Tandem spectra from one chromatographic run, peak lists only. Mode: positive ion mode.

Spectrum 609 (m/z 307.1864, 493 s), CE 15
120.0782; 999
233.1622; 717
162.0936; 666
181.0667; 640
278.8880; 640
145.0639; 589
203.0806; 589
209.8731; 589
224.9166; 563
188.1197; 435
113.8690; 410
139.1410; 359
166.0815; 359
175.0765; 359

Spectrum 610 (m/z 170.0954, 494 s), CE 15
130.0612; 999
170.0981; 902
132.0548; 703
152.0613; 654

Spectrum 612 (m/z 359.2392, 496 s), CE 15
359.2395; 999
269.2498; 34
269.2428; 14
174.0223; 12
270.2413; 11
128.1198; 8
213.0769; 8
334.2983; 8
148.0676; 7
297.3026; 7
325.8810; 7
167.1787; 7
230.2650; 7
284.0291; 7

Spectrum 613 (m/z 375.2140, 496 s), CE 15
317.0323; 999
342.7698; 611
361.7393; 592
130.0642; 574
154.9005; 574
180.8931; 481
297.2402; 481
132.1004; 420
270.0190; 389
334.1658; 389
177.1356; 387
112.0421; 351
124.0491; 351
129.0422; 351

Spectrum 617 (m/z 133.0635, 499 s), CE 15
100.9601; 999
127.0738; 908
115.9625; 848
105.8959; 787
113.0078; 726
126.9594; 726
121.8921; 515
102.9967; 471
120.0076; 454

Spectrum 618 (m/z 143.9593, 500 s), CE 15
101.9569; 999

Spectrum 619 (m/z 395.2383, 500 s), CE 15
337.4175; 999
271.9183; 294
337.1966; 242
158.1059; 235
200.8641; 184
169.0137; 176
395.2400; 169
307.2671; 162
284.1768; 140
182.8975; 132
357.1649; 125
213.0511; 110
349.1770; 110

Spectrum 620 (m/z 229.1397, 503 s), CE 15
133.0995; 999
153.0436; 794
165.8875; 794
135.0643; 710
100.9576; 689
134.8905; 627
174.0669; 627
203.1297; 627
213.1255; 627

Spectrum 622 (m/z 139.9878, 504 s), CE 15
113.1057; 999
127.1563; 833
125.8338; 805
124.0748; 749
100.9572; 701
106.1048; 694
114.0077; 555
100.9536; 508
104.9829; 416
128.9804; 389

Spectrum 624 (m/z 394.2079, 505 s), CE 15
270.9745; 999
300.1832; 973
120.9764; 939
307.2636; 920
120.9805; 902
286.6989; 841
274.1112; 815
377.9791; 789
313.1333; 710
144.1441; 683
365.9162; 683
353.1677; 657
174.0716; 631
148.9263; 605

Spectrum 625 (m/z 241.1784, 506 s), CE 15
228.1544; 999
151.9547; 777
139.9847; 611
131.9597; 547
141.0706; 472

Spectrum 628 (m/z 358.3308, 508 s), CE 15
358.3288; 999
283.2600; 869
184.0606; 782
121.9602; 717
316.1183; 695
230.1154; 565
288.3513; 521
284.8807; 500
275.1278; 478
299.1840; 434
331.3559; 434
286.2657; 391
286.0720; 369
214.1218; 368

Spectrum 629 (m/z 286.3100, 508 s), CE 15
157.0985; 999
148.1023; 846
192.8748; 592
157.0825; 457
133.0668; 440
111.0809; 254

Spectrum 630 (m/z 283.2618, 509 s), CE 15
283.2624; 999
245.1998; 54
186.1034; 52
106.0639; 47
205.8588; 45
210.1296; 45
215.8894; 42
243.1380; 35
135.0995; 34
268.3021; 30
224.1444; 29
164.1306; 28
192.7686; 28
193.1336; 28

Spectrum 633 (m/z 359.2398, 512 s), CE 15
359.2377; 999
237.8364; 262
214.2329; 247
346.2549; 177
200.1178; 156
333.2039; 146
186.2210; 141
264.2714; 136
219.0581; 116
285.7244; 116
302.8311; 96
177.0865; 91
145.0786; 81
210.9279; 81

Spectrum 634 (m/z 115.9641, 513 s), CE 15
109.9996; 999
110.7688; 904

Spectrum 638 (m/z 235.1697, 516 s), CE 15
235.1665; 999
179.1047; 666
153.1226; 373
163.0747; 266
122.0695; 253
148.0875; 200
191.9950; 186

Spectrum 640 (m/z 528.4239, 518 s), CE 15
131.1102; 999
259.0849; 121
455.2534; 60
371.7974; 55
261.0587; 51
262.8690; 51
131.1573; 37
244.8380; 33
396.4195; 33
248.9698; 31
357.8203; 31

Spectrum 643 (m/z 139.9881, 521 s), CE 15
100.9566; 999

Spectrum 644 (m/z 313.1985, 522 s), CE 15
158.0975; 999
313.1955; 888
297.3310; 851
233.8530; 740
123.9691; 592
175.0738; 518
232.1406; 518

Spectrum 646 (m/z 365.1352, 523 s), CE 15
365.1307; 999
300.0451; 305
290.9403; 209
265.2869; 185
266.0151; 158
276.2298; 158
116.1525; 151
325.8861; 151
234.9721; 143
300.8448; 139
357.0729; 139
106.9835; 127
262.0270; 127
311.6865; 124

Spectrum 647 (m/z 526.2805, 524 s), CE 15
371.6906; 999
526.2776; 460
341.0516; 272
289.0831; 154
445.0348; 124
362.7765; 115
125.0966; 103
190.0710; 103
139.0587; 100
325.0495; 100
506.3665; 97
327.1233; 94
477.8626; 94
467.4408; 91

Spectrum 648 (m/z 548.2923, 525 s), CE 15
311.2944; 999
505.2516; 910
252.7789; 866
416.8580; 866
162.0495; 821
298.8750; 799
422.2966; 755
470.9582; 688
548.2963; 688
169.8033; 666
353.9599; 599
121.0948; 577
286.9060; 555
431.4040; 555

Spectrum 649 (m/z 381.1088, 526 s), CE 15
381.1087; 999
314.0895; 659
201.1025; 522
313.1765; 522
214.0732; 500
295.3159; 477
342.2364; 454
165.0707; 447
307.9344; 386
254.8439; 363
273.2171; 340
164.9317; 318
213.0120; 318

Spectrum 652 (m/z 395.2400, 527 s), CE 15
311.2916; 999
350.2330; 559
349.2268; 304
303.7837; 230
212.9482; 224
101.0982; 202
183.9188; 182
301.0130; 175
312.1485; 161
240.2165; 147
336.0770; 147
313.1781; 140
292.0822; 139
151.1815; 123

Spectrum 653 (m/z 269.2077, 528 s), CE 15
269.2077; 999
254.1528; 682
224.0623; 619
199.1111; 476
172.0361; 412
105.0695; 333
199.1388; 317
143.0856; 301
157.1019; 285
186.1321; 285
130.9651; 284
131.0850; 250
136.0389; 238
155.0710; 238

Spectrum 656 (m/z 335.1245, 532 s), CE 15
273.1701; 999
229.7518; 934
277.1132; 868
332.9280; 819
225.0021; 688
154.9808; 672
236.1453; 573
191.2071; 557
172.0878; 540
149.1126; 524
247.2793; 524
307.6716; 524
237.0025; 508
238.8600; 508

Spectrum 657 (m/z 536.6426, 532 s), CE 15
363.1738; 999
393.9633; 999
252.0703; 871
515.7594; 846
222.1823; 794
245.0949; 769
400.3970; 769
350.7527; 743
429.1416; 743
240.0843; 718
404.0654; 718
438.0293; 718
395.2396; 692
497.4462; 692

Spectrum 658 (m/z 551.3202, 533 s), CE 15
551.3228; 999
498.9489; 397
522.3040; 373
516.3982; 156
279.0921; 144
413.2507; 126
137.1325; 120
371.1613; 114
447.3684; 114
380.1281; 108
383.3071; 108
416.8507; 108
439.7394; 108
176.0577; 102

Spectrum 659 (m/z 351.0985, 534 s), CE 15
203.0023; 999
270.1662; 874
148.0867; 843
179.9102; 718
115.0925; 656
262.0965; 656
265.1999; 656
184.0137; 562
203.1404; 562
230.1367; 531
274.1448; 531
164.8756; 500
135.9829; 468
238.1202; 468

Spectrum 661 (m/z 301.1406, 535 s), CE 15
301.1388; 999
140.1643; 500
124.9602; 490
222.0104; 450
282.1007; 421
226.0232; 392
262.2730; 372
273.2892; 372
116.0628; 353
136.8573; 333
288.0732; 323
118.8728; 284
157.8864; 284
165.0689; 274

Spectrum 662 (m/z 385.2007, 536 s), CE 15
284.2666; 999
342.0569; 906
364.3888; 679
247.9425; 649
283.2603; 589
178.9073; 453
198.9036; 423
366.3724; 423
296.3274; 408
175.0149; 393
160.0723; 362
202.8819; 347
315.1618; 332
243.9986; 302

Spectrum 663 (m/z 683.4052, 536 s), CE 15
683.4063; 999
592.8304; 80
305.9891; 63
500.2329; 57
672.7390; 52
184.8866; 50
678.3877; 50
501.8039; 49
341.0159; 44
343.0091; 43
625.9781; 43
385.0528; 41
204.9567; 38
615.1874; 38

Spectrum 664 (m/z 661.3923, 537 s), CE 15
661.3907; 999
600.8634; 120
394.6990; 117
487.0922; 115
566.3065; 101
415.0711; 94
201.1652; 91
150.1021; 86
282.2385; 86
301.1587; 86
436.8636; 86
302.7861; 73
343.1336; 73
318.8989; 68

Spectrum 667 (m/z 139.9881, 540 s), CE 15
128.6322; 999

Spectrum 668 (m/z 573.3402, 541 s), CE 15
573.3411; 999
404.6569; 617
318.8666; 414
500.8742; 393
538.3239; 383
411.3026; 372
291.2258; 351
380.3028; 340
545.2549; 340
486.7180; 319
348.7195; 308
267.8502; 287
157.1013; 276
298.1077; 266

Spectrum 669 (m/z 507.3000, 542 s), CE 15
507.2994; 999
335.0684; 78
131.0529; 74
391.8413; 57
229.1403; 52
302.7862; 49
135.0303; 46
311.1258; 46
241.8553; 44
275.2219; 41
418.3313; 41
185.8891; 40
261.0726; 40
490.6961; 40

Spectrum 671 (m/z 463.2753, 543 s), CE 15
463.2768; 999
375.2054; 90
256.0207; 78
444.6983; 75
360.9918; 71
380.0474; 68
326.1759; 65
364.0627; 65
186.1182; 64
364.6967; 60
334.0269; 57
178.1800; 55
359.0869; 53
367.1903; 53

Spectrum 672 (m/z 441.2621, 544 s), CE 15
441.2628; 999
439.2396; 172
293.2299; 131
334.1766; 131
124.0774; 128
252.0066; 109
365.2745; 98
392.4395; 96
429.4813; 93
432.1548; 93
185.0820; 90
273.1406; 90
139.9135; 85
306.2199; 71

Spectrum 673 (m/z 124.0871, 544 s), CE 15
107.0566; 999

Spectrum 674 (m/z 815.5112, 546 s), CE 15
815.5125; 999
688.2857; 25
702.1044; 25
685.2246; 23
730.4096; 23
692.5798; 22
549.2682; 19
317.7299; 16
416.7341; 16
802.5364; 16
601.0030; 16
784.2878; 16
638.7949; 15
391.7200; 15

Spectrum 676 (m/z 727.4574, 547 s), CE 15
727.4563; 999
433.7820; 12
535.9106; 12
614.1531; 10
271.9409; 10
337.2593; 10
716.1985; 10
283.8821; 10
628.4085; 9
700.1724; 9
361.0560; 9
479.2523; 9
597.0443; 9
635.3142; 9

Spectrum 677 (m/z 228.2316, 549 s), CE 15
228.2347; 999
134.0948; 401
173.1097; 323
188.0017; 294
161.0979; 215
159.0785; 206
162.0878; 206
135.0983; 196
131.0846; 186
131.0638; 157
149.1085; 155
145.0644; 147
150.0758; 147

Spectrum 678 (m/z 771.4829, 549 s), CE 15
771.4844; 999
423.1776; 89
424.8365; 62
184.0715; 54
424.0195; 50
625.6371; 49
623.7684; 43
440.1475; 42
630.4585; 42
636.7687; 40
169.0882; 35
580.3516; 35
681.9670; 34
280.8997; 33

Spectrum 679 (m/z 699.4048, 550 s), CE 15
699.4104; 999
699.3976; 339
593.7881; 338
534.7672; 310
399.9622; 283
134.0164; 207
388.8858; 207
439.1548; 207
569.3516; 200
569.5747; 200
656.6091; 193
498.6500; 186
314.8375; 179
663.4028; 179

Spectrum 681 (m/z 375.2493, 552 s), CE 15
375.2489; 999
346.8403; 37
197.1206; 37
343.7230; 31
312.8844; 30
249.1125; 29
207.8249; 28
145.9145; 27
317.0318; 26
365.3895; 25
144.1281; 23
290.2916; 22
229.2822; 21
189.1060; 21

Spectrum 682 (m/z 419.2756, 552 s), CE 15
419.2754; 999
293.1347; 52
333.1650; 28
334.1662; 25
161.1045; 24
393.0228; 22
392.1332; 19
177.1025; 18
127.0705; 17
305.2681; 16
312.1685; 16
404.3291; 16
298.9307; 15
200.8614; 15

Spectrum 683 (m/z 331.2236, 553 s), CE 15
223.1241; 999
331.2222; 932
140.0669; 717
146.8706; 624
132.1054; 593
226.0812; 593
254.2953; 500
270.0688; 500
115.0559; 468
120.0894; 437

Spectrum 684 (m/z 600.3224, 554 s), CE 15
190.9133; 999
333.1477; 957
341.2059; 680
448.7461; 659
499.2903; 659
111.0247; 617
426.6727; 574
345.9942; 553
244.8673; 510
180.9046; 489
366.2421; 404
379.1702; 404
317.7616; 383
277.1200; 361

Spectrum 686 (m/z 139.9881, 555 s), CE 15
103.8617; 999
124.0214; 660
131.0101; 606
130.8424; 464
101.0872; 428
102.0101; 339
121.0409; 339
120.0594; 321
110.0067; 268
121.8574; 268
138.1833; 268
100.9565; 250

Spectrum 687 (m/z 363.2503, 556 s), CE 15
343.8726; 999
363.2554; 806
118.0659; 473
228.7635; 344
184.8892; 269
334.9771; 269
167.1152; 247
291.8843; 204
309.2430; 204
352.1365; 204
335.7216; 193
234.1210; 191
243.1689; 183
217.1185; 161

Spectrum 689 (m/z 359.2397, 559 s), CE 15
359.2371; 999
317.2043; 83
224.0949; 69
136.1096; 64
200.8583; 58
249.0877; 53
324.2327; 53
156.9855; 50
224.0282; 50
186.1193; 44
199.1372; 44
119.0868; 42
144.0821; 42
146.0960; 42

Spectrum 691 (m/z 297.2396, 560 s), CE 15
297.2386; 999
158.8007; 507
255.2167; 360
205.8863; 345
256.2529; 330
256.1978; 309
291.8977; 301
206.9772; 279
272.7594; 279
169.0337; 272
268.7299; 272
108.0364; 257
173.0962; 250
146.8692; 242

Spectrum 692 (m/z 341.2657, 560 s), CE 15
341.2640; 999
299.2823; 65
299.2068; 45
297.1764; 42
313.3183; 42
329.9442; 40
296.2990; 37
338.7518; 37
147.9704; 35
263.1318; 35
293.1849; 34
192.8700; 32
194.8041; 32
255.2330; 32

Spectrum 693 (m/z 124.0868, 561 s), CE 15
124.0895; 999
109.0757; 634
124.0839; 479

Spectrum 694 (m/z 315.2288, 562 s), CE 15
271.1117; 999
277.0761; 999
261.7498; 975
158.0264; 856
286.1609; 761
189.1301; 710
170.0981; 642
106.8878; 619
249.0455; 595
183.0816; 476
147.0927; 445
150.0643; 428
155.0868; 404
274.1021; 357

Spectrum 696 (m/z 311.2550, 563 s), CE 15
311.2557; 999
304.8884; 372
134.1326; 299
295.1717; 299
219.8053; 286
268.8124; 262
162.0527; 256
205.9409; 250
245.1086; 244
116.1362; 231
137.0672; 225
147.8468; 225
162.1688; 225
270.1091; 225

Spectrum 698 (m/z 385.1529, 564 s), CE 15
294.2689; 999
254.0403; 803
182.8923; 705
219.1296; 646
296.3255; 568
296.0289; 529
171.0857; 509
287.1501; 431
330.1088; 431
301.1712; 392
184.8924; 372
200.9351; 372
344.1388; 313
175.0321; 294

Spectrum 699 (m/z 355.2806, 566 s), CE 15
355.2811; 999
122.9745; 73
153.0277; 64
184.8892; 59
189.1122; 54
162.0533; 49
201.1376; 44
256.1044; 42
120.9508; 39
181.0080; 39
218.1244; 39
246.1138; 39
127.0513; 37
290.1839; 37

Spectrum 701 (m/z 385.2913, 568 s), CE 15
385.2915; 999
309.1584; 52
269.2525; 39
346.6660; 37
344.1273; 36
263.0995; 36
327.1295; 35
211.9660; 34
223.1434; 33
255.8227; 33
326.9149; 32
343.1397; 32
159.8210; 30
184.8862; 30

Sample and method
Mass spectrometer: Waters SYNAPT G2-S
